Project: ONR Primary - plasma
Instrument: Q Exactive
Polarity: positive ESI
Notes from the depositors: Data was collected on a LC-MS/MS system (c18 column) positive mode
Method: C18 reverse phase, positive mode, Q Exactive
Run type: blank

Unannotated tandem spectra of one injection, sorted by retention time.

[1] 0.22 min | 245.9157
strong (>30%): 84.9598 221.9310 190.9153
medium (5-30%): 240.9094 204.9316 222.9328 228.9143 200.9186 222.9002 172.9054 111.0893 158.9278 194.9049 218.9101

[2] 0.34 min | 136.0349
strong (>30%): 122.0192 117.9594 76.9331 136.0350 113.0189
medium (5-30%): 84.9597 94.9434 99.0034 90.9478 121.9662 91.0542 72.9374 56.9653 111.9682

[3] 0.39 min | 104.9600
strong (>30%): 87.0041 56.9653
medium (5-30%): 60.9581 77.9988 58.0656 62.9294 64.9276 72.9374 84.9598 90.9477 94.0121 96.0093 64.9551 81.0145

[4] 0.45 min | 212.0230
strong (>30%): 189.0069 170.9961 207.0175
medium (5-30%): 212.0225 113.9636 188.9214 193.9299 56.9652 147.9445 72.9374 128.9508 70.9581 128.9632 84.9598

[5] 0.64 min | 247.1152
strong (>30%): 215.0892 247.1153 224.9271
medium (5-30%): 84.9599 228.9128 216.0921 229.0370 111.0888
weak (<5%): 200.9189 132.1568 163.0096 82.0107 60.9064

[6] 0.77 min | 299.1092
strong (>30%): 299.1102
medium (5-30%): 253.8814 276.8996 197.8907 84.9596 215.9013
weak (<5%): 170.1600 250.7260 61.9733 95.9746

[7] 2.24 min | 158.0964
strong (>30%): 55.9349 128.9507 158.0965 117.9594 146.9613 135.9454 125.0025
medium (5-30%): 56.9653 153.9559 72.9374 106.9919 111.9682 107.9503 76.9332

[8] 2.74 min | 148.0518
strong (>30%): 123.9644 130.9664 89.9399 107.9504 125.9610 97.0077 64.9276
medium (5-30%): 124.9681 120.0236 130.0080 88.9526 124.0149 71.9296 105.9535

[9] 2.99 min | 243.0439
strong (>30%): 197.0120
medium (5-30%): 179.0018 105.0334 215.0225 220.0286 220.9926 56.9653
weak (<5%): 221.0319 197.1701 208.8849 182.8361 64.0969

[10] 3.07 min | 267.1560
strong (>30%): 267.1562
medium (5-30%): 244.8863 248.1638 216.8904
weak (<5%): 84.9598 192.9101 137.9527 128.9498 60.0073 57.9431

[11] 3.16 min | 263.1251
strong (>30%): 263.1247
medium (5-30%): 84.9599 198.9279 113.0595 222.8994 240.9092
weak (<5%): 169.1040 71.0487

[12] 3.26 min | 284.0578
strong (>30%): 261.0418 284.0576
medium (5-30%): 243.0314 187.0052 225.0207 275.0576 262.0450
weak (<5%): 72.9374 90.9476 128.9632 279.0529 186.1492

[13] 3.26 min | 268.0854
strong (>30%): 245.0697 227.0590 263.0800
medium (5-30%): 268.0852 209.0484 250.0753 251.1750 246.0732 171.0332 245.0479
weak (<5%): 259.0848 227.0370 189.0447 56.9654

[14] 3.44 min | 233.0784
strong (>30%): 233.0784
medium (5-30%): 59.0497 84.9598 107.9596 210.9500
weak (<5%): 168.9466 150.9358 210.9208 57.9736 52.9207

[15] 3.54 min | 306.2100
strong (>30%): 306.2061
medium (5-30%): 288.1945 290.2110
weak (<5%): 290.9444 186.8445 203.0656

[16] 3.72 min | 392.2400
strong (>30%): 392.2434 246.1855
weak (<5%): 149.0240 89.0597 172.1581 233.7970 129.0953 93.8973

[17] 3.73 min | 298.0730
strong (>30%): 275.0576 298.0736
medium (5-30%): 257.0469 201.0209 239.0365 276.0610
weak (<5%): 289.0727 72.9375 84.9600 232.9284 69.0339 183.0110 111.0439 189.1117

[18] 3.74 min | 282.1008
strong (>30%): 259.0622
medium (5-30%): 241.0517 259.0852 260.0656 277.0954 72.9373 241.0744 70.9582 273.0772
weak (<5%): 84.9597 257.0462 88.9686 239.0377

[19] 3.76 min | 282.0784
strong (>30%): 259.0626
medium (5-30%): 282.0771 241.0512 259.0879
weak (<5%): 257.0476 189.8941 195.9142 81.0701 95.0859 279.7845 87.0448 98.0549 74.9313 84.9599

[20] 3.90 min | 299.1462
strong (>30%): 299.1466
medium (5-30%): 197.8909 253.8810
weak (<5%): 227.9103 90.9968

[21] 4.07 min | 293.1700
strong (>30%): 293.1720 84.9598
medium (5-30%): 228.9147 246.8539 252.9738 274.2168 81.0698 102.1109

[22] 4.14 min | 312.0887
strong (>30%): 289.0729 248.9000 271.0624 312.0889 84.9597 215.0366
medium (5-30%): 192.9104 253.0517 174.8999 266.9112 271.9164 100.1118 238.0529 307.0841

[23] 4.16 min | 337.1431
strong (>30%): 273.1009 291.1117 255.0907
medium (5-30%): 296.1166 84.9598 232.9288 199.0639 59.0498 126.8953

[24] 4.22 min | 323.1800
strong (>30%): 259.1215 277.1319 241.1117 282.1374
medium (5-30%): 323.1817 277.8503 304.2270 115.9578 259.8403 74.9312 236.8256 300.1483 133.9680
weak (<5%): 273.1351

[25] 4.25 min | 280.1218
strong (>30%): 257.1059
medium (5-30%): 280.1218 275.1163 84.9597 239.0946
weak (<5%): 216.9506 257.0147 109.0652 226.8930 269.2068 81.0703 247.1898 258.1109 56.9651

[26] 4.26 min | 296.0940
strong (>30%): 232.9282 250.9384
medium (5-30%): 273.0778 255.9438 84.9599 204.9329 158.9277 214.9179 186.9225 296.0950 273.9533 255.0667
weak (<5%): 176.9380 222.9459

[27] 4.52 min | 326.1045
strong (>30%): 303.0889 285.0782 229.0524 326.1038
medium (5-30%): 267.0678 304.0903 255.0684 72.9375 238.8205 308.0917 90.9478 74.9312
weak (<5%): 317.1047 70.9582

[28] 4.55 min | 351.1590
strong (>30%): 287.1166 305.1272 269.1056
medium (5-30%): 310.1323 328.1427 251.0963 195.8974 240.0557 278.9969 293.1870
weak (<5%): 88.0221 62.0880

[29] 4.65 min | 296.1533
strong (>30%): 232.9284 250.9395 84.9597
medium (5-30%): 255.9435 204.9334 158.9276 186.9224 214.9174 273.1379 273.9540 176.9382 246.9441 222.9446 232.9072

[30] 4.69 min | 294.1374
strong (>30%): 271.1216 294.1376
medium (5-30%): 289.1321 253.1101 84.9598 272.1248
weak (<5%): 276.2318 285.1366 69.0450 253.8804 95.0855 252.9724 277.2158 159.1838

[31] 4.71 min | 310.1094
strong (>30%): 287.0933 269.0833 310.1098
medium (5-30%): 84.9599 72.9374 286.9272 141.0522 141.9578 93.0702 270.0873 238.0100 88.1034 113.0029
weak (<5%): 125.0591

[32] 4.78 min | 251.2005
strong (>30%): 95.0857 81.0701 251.1985 109.1012 97.0649 67.0546 121.1014 107.0857 215.1797 93.0699 233.1900 232.2060 119.0857 135.1167

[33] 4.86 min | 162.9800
strong (>30%): 121.9579 100.0244 139.9821
medium (5-30%): 82.0139 123.0403 118.0350 80.9315 116.9661 139.9686 140.0300 141.0509 80.9451 93.0699
weak (<5%): 107.0857

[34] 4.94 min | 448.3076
strong (>30%): 448.3062 302.2476
medium (5-30%): 370.1924
weak (<5%): 303.2501 66.9144 66.0673

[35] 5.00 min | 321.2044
strong (>30%): 321.2040
medium (5-30%): 84.9596 290.2114 262.2159 91.9146 234.8716 91.9096 157.1443 137.0649 61.0769 51.9051

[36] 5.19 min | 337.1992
strong (>30%): 337.1975 232.9283 84.9598
medium (5-30%): 204.9351 311.0849 137.1293 95.0857

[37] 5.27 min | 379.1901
strong (>30%): 315.1473 333.1584 297.1370
medium (5-30%): 338.1649 356.1749 316.1509 334.1615 279.1263
weak (<5%): 267.1263 173.9786 261.8875 80.8739 109.9501

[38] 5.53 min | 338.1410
strong (>30%): 315.1248 297.1148 338.1424 84.9598
medium (5-30%): 232.9277 329.1417 189.7791 166.7954 81.0701 68.9567

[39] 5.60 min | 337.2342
strong (>30%): 337.2344
medium (5-30%): 84.9598
weak (<5%): 232.9281 319.2260 195.0628 129.9928 279.8390 95.0852 218.8678 219.0252

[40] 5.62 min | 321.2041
strong (>30%): 321.2034
medium (5-30%): 84.9597 193.1217 299.1525 196.0219 103.9406
weak (<5%): 112.0838

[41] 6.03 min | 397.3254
strong (>30%): 379.3140
medium (5-30%): 397.3235 380.3167
weak (<5%): 129.9586 51.0559

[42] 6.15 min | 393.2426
strong (>30%): 329.1997 311.1889
medium (5-30%): 352.2172 293.1786 334.2058 347.2115 330.2031 312.1931 353.2188 351.1831
weak (<5%): 343.2136

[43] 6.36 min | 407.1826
strong (>30%): 407.1830
medium (5-30%): 343.1553 325.1444 366.1725
weak (<5%): 384.1598 200.8442 168.9574 69.0338 70.0849

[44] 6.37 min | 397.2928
strong (>30%): 379.3142 397.2888
medium (5-30%): 380.3149
weak (<5%): 119.0851 330.6678 89.0598 246.1642

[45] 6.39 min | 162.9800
strong (>30%): 121.9579 100.0244
medium (5-30%): 80.9315 123.0402 82.0140 139.9683 118.0350 139.9821 105.0335 140.0303 141.0512
weak (<5%): 98.9419 140.9721 122.0712

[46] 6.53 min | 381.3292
strong (>30%): 381.3306
medium (5-30%): 129.0480 145.0428 80.9480 265.1430
weak (<5%): 313.1708 279.3375 310.0728 71.9368

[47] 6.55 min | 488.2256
strong (>30%): 419.1774 401.1668 442.1935
medium (5-30%): 424.1822 383.1555 313.9324 322.7675 420.1802 248.0796 399.8329 272.1071

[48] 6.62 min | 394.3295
strong (>30%): 394.3293

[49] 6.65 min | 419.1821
strong (>30%): 419.1840
medium (5-30%): 337.2047 89.0598 212.9667 133.0861 80.9478 69.0334 123.1157 307.7601 57.0706

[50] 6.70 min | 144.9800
strong (>30%): 121.9662
medium (5-30%): 62.9295 144.9823 103.9556
weak (<5%): 122.0192 135.9818

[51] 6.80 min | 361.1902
strong (>30%): 361.1915 319.2244
medium (5-30%): 320.2268
weak (<5%): 129.0183 224.7528 80.9483

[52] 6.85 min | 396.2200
strong (>30%): 337.1823 355.1939 378.2072
medium (5-30%): 335.1672 379.2115 376.1968 338.1859 321.2328
weak (<5%): 209.9490 127.8290 69.0451 69.0289 57.0702

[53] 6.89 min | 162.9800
strong (>30%): 121.9579 100.0244
medium (5-30%): 80.9315 123.0405 82.0139 139.9683 118.0349 140.9723
weak (<5%): 141.0509 139.9819 122.0712 98.9420 107.0855 113.9639

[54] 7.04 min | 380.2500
strong (>30%): 339.2219 321.2103
medium (5-30%): 380.2491 362.2353 357.2293 145.0427 151.1113 338.2086 322.2145 191.0065

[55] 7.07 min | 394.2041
strong (>30%): 353.1773 371.1882 394.2036
medium (5-30%): 351.1613 354.1802 385.2045
weak (<5%): 372.1900 369.1695 335.1679 70.9582 57.0704 67.0547 375.3224 111.0558

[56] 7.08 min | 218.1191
strong (>30%): 153.9369 135.9263 176.9531
medium (5-30%): 152.9647 134.9539 175.9809 171.9481 94.8994
weak (<5%): 125.9534 154.9748 128.9505 69.0702 55.0547 136.9643

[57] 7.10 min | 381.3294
strong (>30%): 381.3282
medium (5-30%): 145.0428 129.0477 339.2198 321.2091 340.2237 322.2131
weak (<5%): 131.0277 365.2975 357.2321 350.3963 80.9478 155.1321 292.0953

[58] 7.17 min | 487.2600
strong (>30%): 449.2879 450.2910
medium (5-30%): 451.2957 322.3664 149.1304 259.2656 76.0577 222.7491 72.9844
weak (<5%): 58.8964

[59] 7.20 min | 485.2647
strong (>30%): 449.2876
medium (5-30%): 485.2643 450.2929
weak (<5%): 444.8307 129.0552 163.1006 97.1012

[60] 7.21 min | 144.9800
strong (>30%): 121.9662
medium (5-30%): 62.9295 103.9556 144.9822
weak (<5%): 131.9617 135.9818

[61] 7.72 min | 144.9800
strong (>30%): 121.9662
medium (5-30%): 62.9295 103.9556 144.9822
weak (<5%): 131.9617

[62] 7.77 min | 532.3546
strong (>30%): 375.1722 431.2336 319.1100
medium (5-30%): 532.3525 487.2954 57.0705 263.0468 221.1870 287.1963 83.8786 332.8067
weak (<5%): 54.9568

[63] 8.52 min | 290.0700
strong (>30%): 267.0585
medium (5-30%): 265.0429 163.0177 166.9698 125.9974
weak (<5%): 222.0022 150.9928 268.0627 80.9477 249.1581 151.1219 281.0715 276.9911 96.0769

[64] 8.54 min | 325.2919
strong (>30%): 93.0367 75.0263 116.0526 325.2918
medium (5-30%): 261.8948 233.9001 284.2946 107.0524 284.9107 80.9480
weak (<5%): 238.8787 69.0702 243.8845 116.9716

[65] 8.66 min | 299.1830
strong (>30%): 299.1828
medium (5-30%): 57.0703 253.1769 80.9481 248.7645
weak (<5%): 97.1005 83.0856 74.8866 81.0699 192.0356 176.8188

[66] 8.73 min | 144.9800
strong (>30%): 121.9661
medium (5-30%): 103.9555 62.9295 144.9821
weak (<5%): 131.9617

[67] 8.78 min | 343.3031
strong (>30%): 93.0366 75.0263 116.0526
medium (5-30%): 297.8907
weak (<5%): 107.0523 80.9480 97.1013 171.9171 194.2251

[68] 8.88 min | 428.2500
strong (>30%): 121.9662 144.9821
medium (5-30%): 80.9481 162.9689 219.0448 103.9555 359.0279 233.0596 135.9821 91.0571 73.0471 205.0286 167.0560 162.9814

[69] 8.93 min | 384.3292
strong (>30%): 384.3293
medium (5-30%): 80.9481 92.0526
weak (<5%): 82.9447 337.8943 219.8689 358.2889 123.9539 107.9512 358.3339 55.0545 88.9908 71.9761

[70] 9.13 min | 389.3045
strong (>30%): 371.2947 80.9480 91.0540 136.1222 175.1648 66.8952 59.0317 59.9157

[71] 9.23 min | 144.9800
strong (>30%): 121.9661
medium (5-30%): 103.9555 62.9295 144.9821
weak (<5%): 131.9617

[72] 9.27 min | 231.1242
strong (>30%): 231.1211 148.0870 189.1137
medium (5-30%): 149.0821 190.0948 190.1103 174.1274 150.0662 173.0825 107.0604 172.0867 190.0594 120.9490 54.9300

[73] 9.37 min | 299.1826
strong (>30%): 299.1823
medium (5-30%): 253.1769 294.7995 143.9004 172.8073 57.0704 161.9628
weak (<5%): 63.9299

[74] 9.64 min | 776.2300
strong (>30%): 355.0701 91.0574 299.0613 285.0093 73.0471 359.0284 223.0638 225.0430 114.0733 167.0555
medium (5-30%): 371.1027 429.0891 149.0448 356.0707

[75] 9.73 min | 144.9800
strong (>30%): 121.9661
medium (5-30%): 103.9556 62.9295 144.9822
weak (<5%): 131.9617

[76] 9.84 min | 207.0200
strong (>30%): 115.9641
medium (5-30%): 156.9907 133.9747 184.0015 165.9909 207.0176 116.9725
weak (<5%): 129.9801 84.9597 138.9803

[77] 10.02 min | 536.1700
strong (>30%): 299.0616
medium (5-30%): 167.0555 73.0472 344.9778 149.0450 115.9641 281.0501 300.0625 415.0376 239.0951
weak (<5%): 91.0574 381.8019 223.0642 359.0303

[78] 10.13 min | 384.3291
strong (>30%): 384.3294
medium (5-30%): 92.0525
weak (<5%): 316.3095 365.9883 230.9935 87.0987 66.0363

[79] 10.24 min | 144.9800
strong (>30%): 121.9662
medium (5-30%): 103.9556 62.9295 144.9822
weak (<5%): 131.9618

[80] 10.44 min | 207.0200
strong (>30%): 115.9640
medium (5-30%): 156.9907 133.9746 184.0015 165.9908 207.0173
weak (<5%): 116.9726 129.9795 138.9799

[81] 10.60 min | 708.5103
strong (>30%): 495.2652 439.2054 551.3282
medium (5-30%): 383.1397 496.2668 607.3873 57.0703 663.4481 552.3364 643.4550 100.8693 91.9138
weak (<5%): 255.1515 87.9991

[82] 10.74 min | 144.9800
strong (>30%): 121.9661
medium (5-30%): 103.9556 62.9294 144.9821
weak (<5%): 131.9617

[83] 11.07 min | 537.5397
strong (>30%): 282.2787 281.2946
medium (5-30%): 299.3051 283.2803
weak (<5%): 282.3088 467.8383 537.5411 357.1552 170.8243 117.9593 75.8959

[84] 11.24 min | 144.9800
strong (>30%): 121.9661
medium (5-30%): 103.9556 62.9294 144.9821
weak (<5%): 131.9617

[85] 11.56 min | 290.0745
strong (>30%): 267.0587 290.0751
medium (5-30%): 265.0427 244.9046 163.0183 125.9971 267.9212 150.9932 151.1230 243.9201 121.9661 266.9344 149.0135
weak (<5%): 281.0758

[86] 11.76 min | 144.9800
strong (>30%): 121.9661 103.9556
medium (5-30%): 62.9295 144.9822
weak (<5%): 131.9617

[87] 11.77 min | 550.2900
strong (>30%): 90.9767 226.9517 158.9642
medium (5-30%): 82.9451 218.9203 80.9481 365.0255 64.9778 277.9104
weak (<5%): 300.8670 72.9417 188.9775

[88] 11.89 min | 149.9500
strong (>30%): 87.0042 110.0201 113.9637
medium (5-30%): 77.9989 105.9630 131.9743 86.0065 109.9588 107.9599 109.0225 94.0119 128.0192 67.9352 96.0093

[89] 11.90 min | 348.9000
strong (>30%): 302.8666 258.8775 303.8873 284.8568 325.8840 178.8667 326.9033
medium (5-30%): 307.8715 275.8914 281.8930 217.8857 241.8867 244.8717 219.8763
